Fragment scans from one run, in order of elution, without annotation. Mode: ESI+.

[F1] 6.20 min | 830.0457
830.0432;92, 828.5284;58, 826.8994;48, 771.5668;324, 771.4829;420, 770.4800;981, 769.4755;80, 647.4953;274, 646.4891;999, 645.4846;236, 624.5082;109, 618.0021;37, 184.0732;158, 146.9816;66

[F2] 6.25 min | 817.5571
784.5687;11, 783.5783;11, 759.5723;999, 758.5677;86, 185.0775;22, 184.0736;161

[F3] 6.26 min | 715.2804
698.5377;212, 600.5054;787, 574.5222;96, 574.4838;481, 574.4634;481, 264.2718;131, 185.0699;164, 184.0721;999

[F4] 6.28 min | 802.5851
802.5898;999, 800.0057;12, 782.6137;31, 782.5698;127, 674.4409;10, 599.4874;11, 526.3369;19, 526.3223;13, 496.3303;19, 479.3472;12, 478.3181;22, 219.1725;31, 184.0735;209, 124.9991;14

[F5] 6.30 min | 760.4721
758.1398;127, 577.5079;14, 504.3360;10, 498.3455;19, 497.3445;27, 496.3375;11, 186.0782;293, 185.0763;506, 184.9627;22, 184.0739;999, 166.0629;13, 125.0005;73, 86.0976;32

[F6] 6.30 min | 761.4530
759.1407;72, 187.0803;54, 186.0780;380, 185.0768;494, 184.0739;999, 125.0000;36, 86.0970;17

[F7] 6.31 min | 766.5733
766.5701;999, 764.1500;8, 758.5698;690, 625.5084;228, 624.5092;28, 623.5040;18, 581.5390;143, 580.5430;32, 579.5323;19, 184.0733;336

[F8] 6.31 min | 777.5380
777.5436;999, 758.5679;95, 737.4230;18, 664.2858;25, 649.4213;41, 637.4282;21, 575.5079;81, 521.2977;22, 503.3278;15, 502.3307;196, 502.2600;19, 479.3352;19, 478.3305;135, 184.0761;27

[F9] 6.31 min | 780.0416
780.0518;19, 761.5838;20, 760.5760;483, 759.5745;999, 758.5678;695, 757.1116;10, 721.4832;141, 597.4897;114, 575.5056;35, 186.0771;18, 185.0763;77, 184.0735;594, 146.9818;15, 125.0026;14

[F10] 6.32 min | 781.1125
762.5849;64, 761.5801;444, 760.5799;591, 759.5718;599, 758.5689;518, 722.4797;892, 721.4809;680, 598.4885;566, 597.4840;663, 576.5009;133, 575.5082;174, 185.0763;116, 184.0735;999, 146.9831;146

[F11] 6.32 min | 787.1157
787.1146;46, 785.1036;62, 784.1469;62, 782.5846;92, 759.5788;76, 758.5699;250, 478.3319;24, 319.2813;39, 207.9933;51, 187.0847;71, 186.0787;291, 185.0790;465, 184.0734;999, 125.0003;92

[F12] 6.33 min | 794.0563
783.5804;138, 782.5902;80, 782.5586;179, 780.5513;208, 780.5264;80, 761.5818;220, 760.5898;186, 760.5591;178, 759.5981;80, 759.5666;184, 758.5742;187, 647.4951;117, 185.0748;118, 184.0742;999

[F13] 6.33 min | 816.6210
816.6188;145, 758.5673;999, 184.0736;153

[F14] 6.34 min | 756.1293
754.1823;39, 754.1396;39, 185.0759;56, 184.0727;999, 124.9994;35, 86.0966;21

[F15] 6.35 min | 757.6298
756.1187;21, 496.3435;16, 185.0780;45, 184.0735;999, 125.0004;27, 86.0964;14

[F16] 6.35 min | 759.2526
757.1398;101, 756.1323;26, 576.5049;18, 503.3319;13, 502.3253;15, 497.3415;27, 496.3383;34, 185.0757;243, 184.9632;56, 184.8504;34, 184.0734;999, 166.0631;22, 125.0004;106, 86.0979;46

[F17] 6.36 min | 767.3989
759.5720;432, 758.5666;999, 756.1386;12, 185.0759;16, 184.0735;255

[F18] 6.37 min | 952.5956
952.5952;197, 758.5673;999, 184.0737;101

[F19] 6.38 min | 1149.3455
1149.3369;220, 783.5693;42, 782.5643;500, 781.5531;337, 780.5460;372, 760.5801;68, 759.5699;310, 758.5677;999, 722.4933;14, 722.4684;16, 721.4824;46, 598.4854;14, 597.4780;15, 184.0734;103

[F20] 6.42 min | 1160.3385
1160.3231;810, 804.5587;167, 785.5809;141, 784.5859;360, 784.5589;222, 782.5812;235, 782.5559;205, 781.5427;224, 780.5441;999, 759.5712;218, 758.5851;226, 758.5554;721, 746.5692;148, 184.0710;243

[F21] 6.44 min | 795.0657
787.5800;334, 786.5920;614, 785.5864;707, 784.5815;999, 781.5432;306, 780.5557;293, 780.5302;150, 759.5560;182, 758.5775;183, 606.5549;208, 605.5366;149, 579.5384;452, 185.0753;139, 184.0742;928

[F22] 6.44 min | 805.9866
803.9774;40, 786.5904;294, 785.5847;999, 784.5822;775, 759.5585;29, 758.5726;37, 747.5703;445, 747.4893;479, 623.4992;404, 622.4891;28, 601.5198;82, 185.0777;57, 184.0738;976, 146.9809;37

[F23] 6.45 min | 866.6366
866.6357;173, 808.5829;999, 184.0738;110

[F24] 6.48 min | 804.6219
802.0129;21, 785.5840;126, 784.5830;425, 783.5812;22, 782.5636;67, 759.5811;24, 746.5652;999, 745.4806;72, 675.9334;21, 621.4825;83, 528.3533;30, 478.3449;22, 478.3256;26, 184.0737;350

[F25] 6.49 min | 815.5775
815.5683;999, 806.5640;26, 798.5406;27, 784.5862;80, 756.5095;39, 716.5469;26, 687.4269;31, 526.3255;51, 524.3103;41, 504.3505;37, 502.3252;30, 478.3346;36, 219.1780;28, 184.0728;185

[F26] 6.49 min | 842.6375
842.6339;142, 784.5818;999, 782.0668;12, 184.0741;130

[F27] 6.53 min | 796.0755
796.0695;117, 794.0254;25, 786.5986;47, 785.5837;834, 784.5820;972, 778.5530;25, 748.4946;131, 747.4909;163, 624.5009;99, 623.4988;123, 601.5184;32, 580.5342;88, 579.5311;215, 184.0728;999

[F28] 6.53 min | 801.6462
801.6410;999, 797.5934;11, 796.5697;39, 794.5781;44, 785.5787;45, 784.5827;376, 783.6273;26, 772.5773;21, 759.5191;12, 747.4808;10, 743.5763;30, 219.1729;118, 185.0767;15, 184.0733;341

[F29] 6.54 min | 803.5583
803.5571;999, 800.9829;17, 785.5916;19, 784.5788;37, 690.2798;12, 675.9362;13, 675.4351;37, 601.5172;54, 528.3410;131, 504.3374;19, 503.3118;13, 502.3241;21, 478.3271;94, 184.0724;45

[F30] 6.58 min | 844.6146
786.5896;999, 785.5900;137, 185.0760;27, 184.0734;110

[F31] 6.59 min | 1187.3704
810.5983;43, 809.5865;64, 808.5756;237, 807.5607;139, 806.5624;702, 785.5934;197, 784.5822;999, 782.5653;56, 772.5841;273, 766.5778;186, 759.5641;45, 758.5694;109, 753.5842;44, 184.0744;114

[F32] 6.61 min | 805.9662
798.5843;16, 796.5848;32, 786.5861;79, 785.5836;392, 784.5815;999, 783.5762;24, 747.5605;81, 747.4890;195, 623.4994;192, 601.5336;18, 601.5084;27, 185.0760;26, 184.0724;594, 146.9839;18

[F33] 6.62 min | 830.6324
772.5822;999, 771.4886;96, 647.4975;78, 184.0730;131

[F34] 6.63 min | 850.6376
850.6379;161, 792.5858;999, 184.0726;134

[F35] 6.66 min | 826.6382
826.6424;162, 768.5895;999, 184.0741;137

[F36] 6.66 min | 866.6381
866.6379;154, 808.5858;999, 184.0733;111

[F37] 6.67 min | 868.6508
868.6513;186, 810.5995;999, 184.0737;107

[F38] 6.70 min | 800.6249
790.5753;16, 773.5796;17, 768.5903;19, 760.5813;17, 742.5725;999, 741.4796;12, 186.0779;17, 185.0759;39, 184.0734;323

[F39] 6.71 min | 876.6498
876.6539;165, 818.6035;999, 815.9677;12, 794.5750;18, 780.0714;16, 779.5649;60, 761.5864;125, 760.5775;86, 603.5147;28, 577.5098;19, 478.3357;22, 184.0738;136

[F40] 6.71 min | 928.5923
928.5939;245, 760.5833;69, 734.5662;999, 184.0733;107

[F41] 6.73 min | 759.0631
740.6157;13, 185.0765;116, 184.0740;999, 125.0008;36, 86.0972;18

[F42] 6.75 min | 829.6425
812.5953;38, 811.6752;126, 804.6005;37, 771.6606;29, 771.5963;551, 770.6259;103, 770.6028;159, 756.4979;36, 742.5808;60, 465.3674;59, 465.3371;105, 219.1759;39, 185.0757;73, 184.0740;999

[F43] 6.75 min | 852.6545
852.6580;118, 794.6058;999, 184.0731;128

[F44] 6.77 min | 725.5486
707.5214;60, 584.5113;590, 583.5086;55, 485.2880;86, 484.2814;62, 365.2646;495, 364.2616;601, 362.2780;999, 361.2749;834, 279.2688;57, 269.2278;43, 267.2888;48, 266.2831;50, 203.1808;52

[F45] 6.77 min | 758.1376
756.1459;18, 739.6073;11, 185.0771;42, 184.0741;999, 125.0004;25, 86.0978;12

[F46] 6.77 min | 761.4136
759.1481;177, 578.5202;26, 505.3471;19, 504.3394;14, 497.3431;43, 496.3380;35, 185.0761;340, 184.9631;61, 184.8664;15, 184.8509;38, 184.0736;999, 166.0631;19, 125.0007;94, 86.0982;40

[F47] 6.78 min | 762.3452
760.1489;96, 498.3473;14, 497.3436;15, 186.0785;212, 185.0768;460, 184.0743;999, 125.0006;61, 86.0983;25

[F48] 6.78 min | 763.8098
761.1492;61, 187.0808;48, 186.0788;361, 185.0770;472, 184.0743;999, 125.0002;31

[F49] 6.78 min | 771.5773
769.1425;23, 763.5996;34, 762.5970;41, 761.5859;120, 760.5853;913, 723.4908;140, 599.5005;102, 577.5175;30, 186.0784;20, 185.0760;161, 184.0739;999, 124.9990;19

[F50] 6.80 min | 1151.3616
1151.3639;253, 783.5696;124, 782.5665;999, 780.5931;19, 780.0627;11, 779.6028;14, 762.5753;13, 761.5915;119, 760.5833;859, 748.5726;16, 724.5056;20, 723.4924;54, 599.4975;27, 184.0737;69

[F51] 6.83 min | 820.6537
817.9890;54, 762.5908;922, 761.5800;166, 761.5081;28, 637.5183;26, 185.0769;37, 184.0744;999

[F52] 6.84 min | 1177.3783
1177.3695;304, 835.5961;36, 834.5967;436, 811.5959;41, 810.5914;48, 808.5787;195, 787.6133;31, 786.5954;180, 783.5672;90, 782.5641;150, 762.5947;32, 761.5833;181, 760.5759;999, 184.0743;106

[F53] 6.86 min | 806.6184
786.5939;460, 785.5839;43, 784.5790;35, 761.5831;155, 760.5794;181, 748.5825;191, 747.5471;24, 747.4949;51, 623.5150;27, 184.0733;999

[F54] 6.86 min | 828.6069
828.6106;999, 811.6543;6, 811.5880;7, 810.6199;9, 770.5964;591, 769.6173;11, 769.5785;6, 768.5746;11, 184.0722;215

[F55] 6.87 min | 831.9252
812.5957;182, 811.5991;884, 810.5944;999, 786.5965;71, 773.5929;98, 773.5084;243, 773.4761;58, 772.6041;38, 772.5672;97, 649.5115;318, 648.5629;94, 627.5322;47, 185.0748;52, 184.0728;599

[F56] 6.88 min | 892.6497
892.6413;215, 834.5988;999, 184.0733;102

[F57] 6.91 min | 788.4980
786.0773;141, 526.3785;18, 525.3748;19, 186.0786;248, 185.0770;520, 184.0743;999, 125.0007;62, 86.0981;27

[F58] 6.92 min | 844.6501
844.6502;161, 786.5981;999, 184.0741;134

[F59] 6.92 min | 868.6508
868.6469;179, 810.6000;999, 184.0737;112

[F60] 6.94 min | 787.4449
785.0814;201, 604.5355;35, 525.3731;55, 524.3699;44, 507.3625;17, 503.3323;22, 502.3245;17, 185.0765;338, 184.9638;65, 184.8517;72, 184.0742;999, 166.0634;23, 125.0011;107, 86.0987;46

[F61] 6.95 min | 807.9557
788.6031;227, 787.6019;999, 786.5972;927, 749.5106;153, 625.5140;107, 603.5325;25, 506.3575;11, 185.0787;56, 184.0746;608, 146.9817;12, 124.9997;11

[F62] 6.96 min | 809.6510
807.0552;22, 807.0101;18, 791.6430;45, 787.6031;23, 786.5977;123, 750.5110;324, 749.5098;49, 649.5115;19, 626.5206;237, 625.5166;48, 604.5333;71, 184.0746;999, 146.9829;30, 125.0006;22

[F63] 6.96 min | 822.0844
822.0861;97, 811.6285;97, 811.5982;182, 810.6014;350, 809.5839;88, 808.5667;91, 789.6349;56, 789.5988;92, 788.6084;244, 787.6107;180, 786.5984;177, 649.5115;57, 185.0782;116, 184.0737;999

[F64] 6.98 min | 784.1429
782.5651;36, 760.5765;22, 185.0772;45, 184.0732;999, 124.9999;20

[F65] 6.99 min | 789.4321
787.0764;68, 786.6000;50, 774.5991;41, 187.0796;34, 186.0777;275, 185.0766;406, 184.0738;999, 125.0007;26

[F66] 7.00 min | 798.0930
798.0895;169, 788.6026;41, 787.6017;846, 786.5978;999, 750.5118;122, 749.5045;154, 626.5190;84, 625.5161;126, 604.5403;23, 603.5319;31, 502.3289;29, 185.0764;61, 184.0732;653, 146.9824;24

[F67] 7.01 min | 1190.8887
1190.8800;518, 810.5933;91, 809.5797;534, 808.5768;999, 788.6139;36, 787.5990;461, 786.5980;905, 775.6041;26, 774.5914;50, 750.5148;30, 749.5071;70, 626.5227;17, 625.5123;23, 184.0729;77

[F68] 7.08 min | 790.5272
790.5245;999, 787.5944;66, 766.5584;57, 747.4929;257, 746.6068;99, 745.5951;77, 732.5511;105, 731.5018;118, 649.5163;452, 627.5385;105, 605.5444;112, 186.0790;192, 185.0775;206, 184.0741;611

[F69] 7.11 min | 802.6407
802.6291;512, 775.6193;13, 775.5921;19, 774.6169;26, 774.5848;14, 770.6111;15, 744.5909;999, 742.5678;30, 184.0744;201

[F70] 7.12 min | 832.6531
829.8909;18, 813.6272;16, 812.6182;27, 774.6019;999, 773.5755;14, 773.5175;106, 690.4648;18, 649.5165;114, 604.5567;12, 529.3436;22, 528.3444;35, 507.3663;13, 506.3663;26, 184.0740;153

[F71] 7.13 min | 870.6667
870.6661;137, 812.6131;999, 810.0059;16, 184.0747;106

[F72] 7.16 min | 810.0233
791.6423;21, 788.5978;23, 786.5887;44, 785.5816;19, 750.5163;88, 627.5176;15, 626.5370;26, 626.5123;35, 616.1825;38, 604.5383;35, 603.5414;21, 185.0750;15, 184.0737;999, 125.0007;28

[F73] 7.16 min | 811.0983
811.0868;81, 809.5880;101, 808.9940;16, 808.5804;117, 808.0401;13, 787.6047;81, 786.5972;94, 750.5161;14, 626.5222;13, 528.3438;13, 185.0761;66, 184.0737;999, 125.0005;27, 86.0976;16

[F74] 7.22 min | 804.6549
804.6506;231, 746.6036;999, 745.4829;11, 253.0882;114, 195.0356;34, 184.0731;143

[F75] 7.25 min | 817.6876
759.6343;999, 759.5521;28, 758.5111;14, 184.0729;256

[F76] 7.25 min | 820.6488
762.5977;999, 184.0735;171

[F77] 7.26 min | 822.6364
822.6324;999, 819.9877;7, 764.6062;472, 763.6043;64, 763.5192;13, 762.6079;6, 639.5267;6, 186.0796;7, 185.0758;17, 184.0730;197

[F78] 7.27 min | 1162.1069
818.6010;78, 784.6053;62, 783.6323;38, 782.6332;121, 781.6229;196, 781.5890;105, 764.6320;66, 763.5713;62, 762.6010;46, 762.5759;47, 759.6325;43, 722.5394;92, 610.6331;80, 610.5834;999

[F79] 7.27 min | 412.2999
412.3055;999, 403.3036;204, 382.7701;53, 374.3839;52, 352.0454;127, 319.1893;133, 293.0014;177, 271.1745;45, 236.2334;52, 232.9827;155, 222.0114;78, 218.0266;75, 217.0162;137, 162.9465;213

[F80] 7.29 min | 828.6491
828.6450;351, 770.6052;999, 769.4857;13, 184.0732;150

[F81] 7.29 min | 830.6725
830.6747;221, 772.6202;999, 771.6091;15, 184.0732;145

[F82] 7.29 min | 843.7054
843.6940;197, 785.6501;999, 785.5800;42, 784.5394;15, 184.0741;211

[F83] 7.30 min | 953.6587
953.6675;271, 759.6345;999, 758.5855;18, 741.6340;12, 184.0741;160

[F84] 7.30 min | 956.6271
956.6210;300, 762.5998;999, 184.0734;103

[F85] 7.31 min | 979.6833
979.6794;205, 785.6499;999, 784.5831;10, 184.0732;123

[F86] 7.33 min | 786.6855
784.1290;68, 768.6392;86, 185.0764;229, 184.0738;999, 125.0006;39, 86.0980;16

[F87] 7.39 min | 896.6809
838.6296;999, 184.0732;118

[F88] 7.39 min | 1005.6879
1005.6960;198, 811.6663;999, 811.5862;54, 184.0735;131

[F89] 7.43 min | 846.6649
846.6530;291, 788.6143;999, 786.0871;11, 184.0736;136

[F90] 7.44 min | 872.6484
814.6310;999, 813.6143;11, 184.0737;136

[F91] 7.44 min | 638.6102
638.6093;999, 621.3110;300, 603.5046;34, 565.2562;24, 565.2382;29, 509.1841;79, 453.1292;24, 397.0705;8, 335.1826;21, 328.3319;8, 311.2949;142, 283.2636;125, 279.1134;14, 223.0527;11

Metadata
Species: Homo sapiens
Study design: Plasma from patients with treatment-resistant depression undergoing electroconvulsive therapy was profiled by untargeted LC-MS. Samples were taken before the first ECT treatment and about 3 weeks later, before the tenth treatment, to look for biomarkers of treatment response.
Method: QTOF positive mode
Clinical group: treatment-resistant depression
Material: blood plasma
Time: about 3 weeks, before tenth ECT
Treatment: electroconvulsive therapy
Study: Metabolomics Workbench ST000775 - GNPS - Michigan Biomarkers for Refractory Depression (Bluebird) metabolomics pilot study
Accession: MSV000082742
